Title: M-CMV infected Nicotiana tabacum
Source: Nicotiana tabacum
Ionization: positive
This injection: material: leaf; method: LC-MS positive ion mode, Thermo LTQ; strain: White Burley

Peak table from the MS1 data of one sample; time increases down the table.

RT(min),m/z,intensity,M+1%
4.53,398.4,1.0e4,-
4.53,728.4,9.6e3,-
4.53,323.3,8.9e3,-
4.53,509.6,8.9e3,-
4.53,574.5,7.6e3,-
4.53,587.8,7.5e3,-
4.53,908.7,7.5e3,63
4.54,425.3,4.0e4,28
4.54,90.1,2.1e4,-
4.54,402.5,2.0e4,-
4.54,337.5,8.1e3,-
4.55,230.2,2.8e4,-
4.55,252.3,1.1e4,-
4.55,699.8,9.2e3,-
4.55,444.5,8.3e3,-
4.55,700.5,7.7e3,-
4.56,420.4,3.4e4,26
4.56,374.2,2.8e4,-
4.56,379.4,1.0e4,-
4.56,823.4,1.4e4,-
4.56,544.5,8.8e3,-
4.57,453.4,4.0e4,33
4.57,105.2,2.6e4,-
4.57,926.9,2.1e4,-
4.57,478.4,1.9e4,34
4.57,522.5,1.6e4,-
4.57,498.3,9.5e3,48
4.58,160.2,1.6e4,-
4.58,467.3,9.3e3,-
4.58,461.5,9.0e3,-
4.58,378.4,8.7e3,-
4.58,579.1,8.1e3,44
4.58,312.3,2.3e4,-
4.58,377.3,1.8e4,-
4.58,290.3,1.8e4,-
4.58,214.3,1.7e4,-
4.58,311.4,1.4e4,-
4.58,289.2,1.3e4,-
4.60,293.3,2.9e4,-
4.60,288.2,2.9e4,-
